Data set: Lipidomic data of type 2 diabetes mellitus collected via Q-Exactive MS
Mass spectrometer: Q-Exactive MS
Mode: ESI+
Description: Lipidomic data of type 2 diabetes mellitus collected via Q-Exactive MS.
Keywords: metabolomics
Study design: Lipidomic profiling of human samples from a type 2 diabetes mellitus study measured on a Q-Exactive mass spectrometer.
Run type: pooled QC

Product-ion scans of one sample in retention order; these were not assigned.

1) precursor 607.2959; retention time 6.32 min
57.9461	1
62.0264	2
89.0602	9
133.0862	2
217.0180	100
218.0214	10
245.9983	2
268.9544	2
301.1400	3
413.2658	61
414.2687	10
558.4898	2
591.3649	2

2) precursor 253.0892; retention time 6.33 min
59.0612	100
98.9846	2
108.9269	27
116.9682	45
126.9372	4
132.9632	9
134.9789	1
150.9557	3
168.9839	20
193.0033	2
195.0362	49
196.0401	1
211.0312	2

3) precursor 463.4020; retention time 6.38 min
57.0708	3
59.0612	72
60.0564	5
60.0816	100
61.0849	2
69.0706	2
70.0455	2
71.0864	2
74.0970	11
74.1008	2
81.0706	3
95.0862	2
97.1016	2
118.8960	2
222.0853	3
336.3264	9
368.3526	5
404.3286	8

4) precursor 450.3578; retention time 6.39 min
57.0707	3
59.0612	15
60.0816	100
71.0864	5
73.0291	1
89.0604	2
92.0233	2
149.0234	21
167.0342	3
405.3566	1

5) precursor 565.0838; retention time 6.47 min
89.0603	9
116.9683	60
118.9837	4
133.0862	4
134.9786	3
152.9895	1
159.0148	3
184.8562	3
192.8980	2
195.0362	100
196.0394	2
268.9493	6
310.9949	5
329.0072	10
353.0427	3
371.0542	78
372.0580	4

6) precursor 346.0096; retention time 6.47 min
70.0659	17
97.0766	4
99.0922	9
111.0916	3
111.9724	3
112.0999	100
114.9354	3
114.9720	4
116.9511	3
131.0030	4
143.9736	4
154.0184	3
156.9821	3
158.0135	11
160.0295	2
171.0213	3
172.0295	26
174.0084	2
183.9933	5
186.0450	14
189.0321	3
199.0172	3
200.9722	4
202.0027	3
212.0246	12
214.0403	4
217.0273	32
229.9997	5
230.0357	5
243.0062	14
258.0297	40
261.0171	2
302.0194	93
303.0254	3
313.8043	3
346.0094	48

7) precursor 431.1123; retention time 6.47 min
57.0705	2
60.0815	7
71.0860	2
85.0654	3
92.0216	3
116.9683	100
129.9146	2
134.9787	10
149.0238	2
158.9912	2
174.1491	11
195.0361	80
237.0829	74
238.0860	2
297.2799	3
389.9727	3

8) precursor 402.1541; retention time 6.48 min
61.0622	2
69.0455	3
70.0533	17
83.0610	15
84.0687	5
89.0600	2
92.0221	2
104.0690	2
105.0702	5
108.0812	4
118.0655	5
119.0602	2
129.0184	3
133.0862	2
159.0413	2
164.8985	2
168.0479	2
169.9740	3
173.0211	15
188.0691	3
200.0688	3
212.0681	8
216.0635	4
229.0944	10
239.0798	2
241.0939	17
257.0902	5
262.0851	3
267.0729	5
326.0172	2
359.1275	4
374.1029	5
374.1470	100
375.1496	10
402.1540	17

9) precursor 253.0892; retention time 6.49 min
59.0612	100
92.0195	1
98.9844	2
108.9269	28
116.9683	42
126.9376	4
132.9630	9
150.9558	3
150.9737	1
168.9840	21
193.0030	3
195.0362	48
211.0316	4

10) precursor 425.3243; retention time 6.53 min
54.9109	2
81.0707	4
92.0207	10
92.0258	3
109.1014	3
425.3235	100

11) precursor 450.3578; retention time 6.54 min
57.0707	3
59.0613	16
60.0816	100
71.0863	5
73.0293	1
89.0602	2
95.0858	1
149.0233	22
150.0266	1
167.0341	3
405.3578	2

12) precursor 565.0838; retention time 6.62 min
89.0603	7
116.9682	58
118.9839	4
133.0858	4
134.9786	3
159.0146	4
161.0305	2
184.8553	4
192.8977	2
195.0362	100
196.0398	2
268.9496	6
310.9964	6
329.0072	10
353.0427	3
371.0542	72
372.0567	3
547.3288	2

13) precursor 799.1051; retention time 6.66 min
86.0974	1
92.0186	3
92.0246	2
184.0732	10
217.0179	100
218.0208	2
249.1877	1
265.8140	1
411.0470	28
463.6644	1
511.6879	1
588.9351	1

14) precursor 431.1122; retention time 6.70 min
60.0815	4
67.0549	3
71.0861	3
79.0552	2
81.0705	3
83.0862	2
85.0653	4
90.9771	3
92.0228	8
95.0860	10
100.9550	2
107.0857	4
111.9301	2
116.9682	100
134.9787	9
142.1658	2
152.9899	2
171.1156	2
174.1481	3
195.0362	83
199.1492	2
199.9377	2
227.8268	2
231.1536	2
237.0828	67
354.0114	2
395.3295	4
413.3397	11

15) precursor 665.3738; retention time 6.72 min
59.0610	2
69.0573	2
92.0203	9
92.0258	2
195.0359	3
215.9325	2
217.0182	62
263.7916	2
470.3304	3
471.2776	4
471.3444	100
472.3468	12
607.0486	2

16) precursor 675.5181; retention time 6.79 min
59.0612	6
82.9758	5
115.0366	9
195.0368	9
493.3248	6
507.8355	6
583.4700	100
584.4681	26
612.6497	7
639.4484	9
675.5161	95

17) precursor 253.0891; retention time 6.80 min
59.0612	100
95.0862	2
108.9269	9
116.9682	42
126.9376	2
132.9629	3
134.9791	2
150.9559	2
168.9840	7
195.0362	43

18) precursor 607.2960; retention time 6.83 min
59.0611	9
67.0549	2
68.9972	2
89.0601	4
109.1015	3
133.0864	3
184.0731	2
217.0178	100
218.0217	4
301.1411	4
413.2654	59
414.2696	8
414.7053	2
474.3074	2
588.1911	2

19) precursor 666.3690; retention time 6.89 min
57.0707	14
69.0352	4
74.0415	1
83.0498	5
92.0228	2
147.1169	12
159.0801	4
215.1424	6
217.0178	2
223.0517	28
241.0622	4
244.9966	6
271.2046	6
279.1143	9
297.1249	1
321.0267	2
335.1759	5
377.0919	2
397.0589	2
433.1539	11
453.1224	9
471.3461	1
484.4114	1
509.1858	15
565.2485	7
621.3104	100
621.3985	1
622.3121	14
666.3682	26

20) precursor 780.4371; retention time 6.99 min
84.0814	32
92.0218	4
142.1227	100
143.1261	3
160.1105	1
160.1331	49
643.2971	2
644.2965	1

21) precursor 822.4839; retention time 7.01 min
84.0814	61
98.9404	1
99.0815	1
124.1243	1
142.1227	100
143.1254	1
184.0729	2
184.1696	45
185.1734	1
201.0427	4
202.1793	13
219.0546	2
219.1729	1
773.8873	1
777.0193	1

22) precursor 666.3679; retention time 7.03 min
57.0707	13
69.0312	1
69.0353	4
74.0416	1
83.0498	4
147.1165	9
159.0809	3
175.0153	1
215.1431	6
223.0516	27
241.0621	4
244.9971	5
271.2050	8
279.1147	12
321.0300	3
335.1780	4
377.0922	3
397.0611	3
433.1536	8
453.1222	10
509.1856	18
510.1878	1
565.2474	9
621.3105	100
622.3124	15
666.3673	30

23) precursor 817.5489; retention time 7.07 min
116.9682	78
117.9715	7
134.9786	2
152.9891	3
163.1116	8
195.0361	100
196.0395	24
197.0411	3
203.1431	2
219.1741	38
220.1778	2
576.2703	1
632.3361	2

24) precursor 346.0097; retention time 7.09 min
70.0660	21
92.0224	2
97.0766	4
99.0919	4
112.0999	100
114.9356	2
114.9721	4
115.9804	4
116.9511	4
128.9874	3
143.0027	3
143.9750	3
154.0184	3
156.0892	3
156.9822	4
157.0057	4
158.0141	11
162.0073	2
171.0221	7
172.0296	26
174.0089	3
183.9927	3
186.0087	4
186.0454	20
200.9721	3
212.0244	8
214.0400	4
217.0273	34
229.9994	4
230.0344	8
243.0061	13
258.0294	36
261.0165	4
302.0195	97
303.0217	3
346.0097	48

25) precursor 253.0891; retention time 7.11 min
59.0612	100
81.0706	1
95.0858	1
98.9846	3
108.9270	31
116.9683	46
126.9374	6
132.9631	12
134.9788	1
150.9555	3
150.9737	1
152.9893	1
168.9840	22
179.1053	1
193.0033	3
193.0200	1
195.0361	44
211.0319	3

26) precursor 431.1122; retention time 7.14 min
59.9003	2
60.0816	61
62.9824	1
77.8956	1
85.0654	2
92.0234	7
97.0542	2
116.9682	100
134.9787	9
152.9887	2
192.1918	2
195.0362	86
237.0829	69
237.1069	2
238.0864	2
345.9832	2

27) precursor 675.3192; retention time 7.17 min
67.0084	1
75.0360	4
130.8392	1
165.0316	10
323.1395	2
341.3982	2
353.1893	4
479.4521	2
675.3187	100

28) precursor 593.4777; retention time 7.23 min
55.0552	13
67.0550	80
69.0708	54
79.0548	24
81.0705	100
83.0861	42
91.0549	10
92.0196	16
93.0703	38
95.0859	82
97.1017	34
104.1074	27
105.0701	9
107.0862	32
109.1013	49
119.0860	11
121.1017	34
123.1168	9
125.0963	12
133.1011	24
135.1169	12
139.1115	11
145.1010	11
173.1323	11
175.1487	9
184.0733	31
279.2324	21
305.2460	9
391.3575	10
403.3573	46
539.4426	9
557.4565	54
558.4592	11
575.4701	83
576.4698	21
593.4742	67

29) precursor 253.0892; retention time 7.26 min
59.0612	100
90.9164	1
95.0860	1
98.9847	5
108.9270	29
116.9683	46
126.9370	5
132.9631	9
134.9788	2
150.9557	3
168.9839	20
193.0027	2
195.0362	46
211.0310	3

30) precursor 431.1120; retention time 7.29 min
53.9602	2
60.0816	4
67.0551	2
80.9487	2
81.0704	3
85.0652	2
92.0185	2
92.0231	3
95.0860	2
116.9683	100
118.9835	2
134.9784	8
152.9883	3
187.1473	2
195.0363	87
237.0831	70
241.9245	2
389.4478	2
413.3412	3

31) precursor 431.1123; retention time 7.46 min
60.0816	4
69.0707	2
81.0708	2
85.0655	4
109.1016	2
116.9682	100
134.9786	10
145.9954	2
192.8844	2
195.0362	78
196.0407	2
237.0830	85
238.0867	2
327.0225	2
358.3076	8
378.0295	2

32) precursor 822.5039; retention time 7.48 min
74.9104	4
86.0970	10
184.0733	57
203.1427	10
219.1742	84
242.0334	5
302.9153	5
343.1651	7
351.9692	5
386.1691	100
604.3334	24
640.1417	6
822.4993	87

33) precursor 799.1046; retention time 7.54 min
86.0968	2
92.0195	2
92.0247	2
184.0730	11
217.0179	100
218.0218	2
393.0364	1
411.0473	34
469.2858	1
471.9916	1

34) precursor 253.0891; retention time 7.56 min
59.0612	100
98.9845	3
108.9269	28
116.9682	43
126.9369	4
132.9630	8
134.9790	1
150.9562	3
168.9839	18
193.0022	2
193.0201	1
195.0362	42
211.0308	3

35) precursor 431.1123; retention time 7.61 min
60.0816	7
85.0656	2
92.8899	1
116.9683	100
124.9994	2
134.9788	10
152.9896	2
195.0363	93
196.0400	3
237.0829	77

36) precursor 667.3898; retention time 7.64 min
58.0066	4
79.0821	4
89.1058	4
92.0197	14
151.0981	5
157.9791	4
217.0180	100
455.4235	5
473.3607	97
474.3633	9
525.7361	4
645.5532	5

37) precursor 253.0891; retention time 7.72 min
59.0612	100
98.9846	4
108.9268	33
116.9682	43
126.9371	5
132.9627	11
150.9557	4
152.9889	1
168.9840	23
193.0024	4
193.0193	1
195.0361	44
211.0310	3

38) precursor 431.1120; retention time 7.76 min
60.0816	4
85.0652	7
89.0602	2
92.0217	8
116.9683	100
134.9788	9
152.9889	4
195.0362	91
196.0397	2
237.0828	100
238.0867	3

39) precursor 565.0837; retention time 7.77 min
89.0603	8
104.1073	3
116.9683	63
118.9842	4
133.0864	3
134.9788	3
152.9892	2
159.0149	2
161.0306	2
184.8561	3
192.8976	2
195.0362	100
196.0395	2
252.9544	2
268.9495	7
310.9972	6
329.0073	11
353.0449	3
371.0544	74
372.0575	5
547.3341	3

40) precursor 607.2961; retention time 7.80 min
89.0603	3
92.0200	5
92.0250	1
104.9810	1
133.0856	2
165.0907	16
184.0739	9
217.0179	100
218.0213	8
301.1417	7
352.8201	2
377.1526	1
413.2665	61
414.2683	8
